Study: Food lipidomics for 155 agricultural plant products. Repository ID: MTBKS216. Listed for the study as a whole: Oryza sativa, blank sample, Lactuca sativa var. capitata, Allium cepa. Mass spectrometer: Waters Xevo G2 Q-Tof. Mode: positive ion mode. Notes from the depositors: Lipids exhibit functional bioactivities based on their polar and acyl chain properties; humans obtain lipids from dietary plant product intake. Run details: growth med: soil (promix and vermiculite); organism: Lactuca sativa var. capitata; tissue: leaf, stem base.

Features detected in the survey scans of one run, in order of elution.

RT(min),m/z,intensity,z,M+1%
8.62,915.8273,4.6e2,-,-
8.62,836.7516,3.7e2,-,-
8.62,904.8043,3.0e2,-,-
8.63,690.5056,1.3e3,-,-
8.63,704.6387,5.1e2,-,-
8.63,183.1470,3.8e2,-,-
8.63,1016.8796,3.7e2,-,-
8.63,780.5646,4.9e2,-,-
8.63,171.1464,3.4e2,-,-
8.64,943.8577,5.8e2,-,-
8.64,894.5570,3.5e2,-,-
8.64,575.5010,3.1e2,-,-
8.64,241.2038,3.3e2,-,-
8.64,784.5549,3.2e2,-,-
8.65,715.5168,5.1e2,-,-
8.65,873.5617,4.4e2,-,-
8.65,842.7531,3.9e2,-,-
8.66,942.8513,1.4e3,-,-
8.66,959.7963,5.6e2,-,-
8.66,410.3926,5.0e2,-,-
8.66,843.7872,3.6e2,-,-
8.66,710.6901,3.5e2,-,-
8.66,149.0247,5.0e2,-,-
8.67,691.6224,1.0e3,-,-
8.67,129.0968,8.7e2,-,-
8.67,758.5680,8.5e2,-,-
8.67,784.5835,5.2e2,-,-
8.67,1050.9271,4.2e2,-,-
8.67,928.8369,9.2e2,-,-
8.67,395.3668,9.2e2,1,29
8.67,848.7746,3.6e2,-,-
8.67,824.7560,3.4e2,-,-
8.67,697.4841,3.0e2,-,-
8.67,171.1514,3.0e2,-,-
8.67,750.6927,2.9e2,-,-
8.67,943.8267,7.2e2,-,-
8.67,427.3736,3.9e2,-,-
8.67,969.8684,3.5e2,-,-
8.67,535.4270,3.2e2,-,-
8.68,169.1327,7.1e2,-,-
8.68,712.4947,6.2e2,-,-
8.68,756.5475,4.2e2,-,-
8.68,944.8514,4.2e2,-,-
8.68,207.1553,3.6e2,-,-
8.68,942.8283,5.8e2,-,-
8.68,713.4926,4.9e2,-,-
8.68,802.7775,3.6e2,-,-
8.68,705.6287,3.2e2,-,-
8.69,537.4339,9.3e2,-,-
8.69,712.6836,4.2e2,-,-
8.69,967.8585,3.3e2,-,-
8.69,831.7324,3.1e2,-,-
8.69,928.8136,8.5e2,-,-
8.69,782.5793,5.8e2,-,-
8.69,968.8579,4.5e2,-,-
8.70,782.5714,1.1e3,-,-
8.70,893.5469,8.9e2,1,68
8.70,704.6356,5.1e2,-,-
8.70,1021.8983,3.8e2,-,-
8.70,691.6332,7.1e2,-,-
8.70,170.1275,6.6e2,-,-
8.70,706.6450,6.0e2,-,-
8.70,727.7244,5.1e2,-,-
8.70,682.6592,4.9e2,-,-
8.70,692.6278,3.7e2,-,-
8.70,688.4956,6.2e2,-,-
8.70,903.8138,4.2e2,-,-
8.70,692.5078,3.0e2,-,-
8.71,763.7783,1.3e3,-,-
8.71,705.6366,4.3e2,-,-
8.71,778.5383,4.3e2,-,-
8.71,802.7615,4.2e2,-,-
8.71,593.6143,3.7e2,-,-
8.71,736.7552,1.1e3,-,-
8.71,714.4907,9.7e2,-,-
8.71,690.5236,6.6e2,-,-
8.72,391.2836,1.5e3,-,-
8.72,188.9565,8.4e2,-,-
8.72,682.6767,7.9e2,1,60
8.72,873.5686,4.6e2,-,-
8.72,279.1607,3.8e2,-,-
8.72,1020.8822,1.1e3,1,71
8.72,928.8334,9.2e2,1,36
8.72,655.6128,6.9e2,-,-
8.72,1293.1966,4.1e2,-,-
8.72,727.7390,3.7e2,-,-
8.72,999.9722,3.0e2,-,-
8.73,690.5069,1.5e3,-,-
8.73,800.7540,1.4e3,-,-
8.73,737.7604,7.5e2,-,-
8.73,719.7366,7.0e2,-,-
8.73,907.5203,3.6e2,-,-
8.73,778.7634,3.0e2,-,-
8.73,763.7684,1.0e3,-,-
8.73,719.7267,1.0e3,-,-
8.73,675.7081,7.5e2,-,-
8.73,825.7770,7.1e2,-,-
8.73,690.4913,7.0e2,-,-
8.73,392.2852,5.0e2,-,-
8.73,704.6239,4.8e2,-,-
8.73,583.6276,4.6e2,-,-
8.73,701.7179,4.1e2,-,-
8.73,695.4607,3.9e2,-,-
8.73,1220.2093,3.5e2,-,-
8.74,147.9310,1.1e3,-,-
8.74,1247.2539,1.1e3,-,-
8.74,1248.2381,1.0e3,1,37
8.74,950.8409,5.6e2,-,-
8.74,720.6957,4.3e2,-,-
8.74,338.3410,3.7e2,-,-
8.74,712.4707,3.6e2,-,-
8.74,676.7005,3.3e2,-,-
8.75,694.7164,1.5e3,-,-
8.75,691.5035,6.5e2,-,-
8.75,998.9449,5.1e2,-,-
8.75,683.6608,4.2e2,-,-
8.76,593.6115,8.9e2,-,-
8.76,841.5719,5.3e2,-,-
8.76,125.1062,3.7e2,-,-
8.76,695.6441,3.6e2,-,-
8.76,781.5597,3.6e2,-,-
8.76,582.6338,3.4e2,-,-
8.77,1248.2657,1.0e3,-,-
8.77,966.8146,5.1e2,-,-
8.77,608.6336,5.0e2,1,62
8.77,139.1190,3.9e2,-,-
8.78,191.1805,4.1e2,-,-
8.79,824.7737,1.3e3,-,-
8.79,826.7664,7.0e2,-,-
8.79,778.7560,5.3e2,-,-
8.79,177.1611,5.2e2,-,-
8.79,696.6581,4.2e2,-,-
8.79,1296.1580,4.1e2,-,-
8.79,1278.3593,4.1e2,-,-
8.80,494.4749,8.7e2,1,39
8.80,190.9587,7.6e2,-,-
8.80,784.5548,6.6e2,1,43
8.80,716.5225,5.2e2,-,-
8.80,697.4630,4.7e2,-,-
8.80,535.4247,3.7e2,-,-
8.80,203.1791,3.3e2,-,-
8.80,922.8878,3.1e2,-,-
8.80,841.6126,3.0e2,-,-
8.81,994.8691,1.2e3,1,62
8.81,1291.2280,9.0e2,-,-
8.81,749.6127,6.2e2,-,-
8.81,688.4844,5.7e2,-,-
8.81,954.8671,5.5e2,-,-
8.81,411.4034,3.3e2,-,-
8.81,205.1928,3.1e2,-,-
8.82,679.6293,1.1e3,-,-
8.82,383.3699,6.4e2,-,-
8.82,692.5202,2.9e2,-,-
8.82,752.7198,1.4e3,-,-
8.82,477.4384,9.0e2,-,-
8.82,712.5039,7.8e2,-,-
8.82,111.0916,5.8e2,-,-
8.82,169.1308,5.7e2,-,-
8.83,383.3635,1.0e3,-,-
8.83,841.5866,4.4e2,-,-
8.83,1064.9252,7.4e2,-,-
8.83,782.5733,6.1e2,-,-
8.83,575.5099,4.7e2,-,-
8.83,1530.1428,3.5e2,-,-
8.84,776.7284,6.5e2,-,-
8.84,695.4738,4.1e2,-,-
8.84,714.5066,1.3e3,1,48
8.84,147.9287,1.2e3,-,-
8.84,169.1352,6.6e2,-,-
8.84,965.8379,6.4e2,-,-
8.84,691.6097,4.4e2,-,-
8.85,679.6212,8.1e2,-,-
8.85,411.3904,4.1e2,-,-
8.85,781.5561,3.9e2,-,-
8.85,207.1600,3.5e2,-,-
8.85,1006.8426,2.9e2,-,-
8.85,537.4421,1.0e3,-,-
8.85,1005.8668,9.1e2,-,-
8.85,199.1714,3.2e2,-,-
8.86,926.8191,1.2e3,1,46
8.86,964.8317,1.0e3,-,-
8.86,784.5420,6.9e2,-,-
8.86,1063.9180,6.7e2,-,-
8.86,750.6269,6.4e2,-,-
8.86,575.5007,4.5e2,-,-
8.86,788.7454,4.1e2,-,-
8.86,776.7407,4.1e2,-,-
8.86,966.8368,3.8e2,-,-
8.86,908.5282,3.1e2,-,-
8.86,383.3693,1.0e3,1,29
8.86,128.1023,3.5e2,-,-
8.86,643.6500,3.3e2,-,-
8.86,712.4877,6.8e2,1,62
8.86,1065.9408,5.4e2,-,-
8.86,998.9789,4.1e2,-,-
8.87,690.6164,1.3e3,-,-
8.87,546.5160,1.1e3,-,-
8.87,780.5611,4.9e2,-,-
8.87,279.1589,3.6e2,-,-
8.87,759.5838,3.1e2,-,-
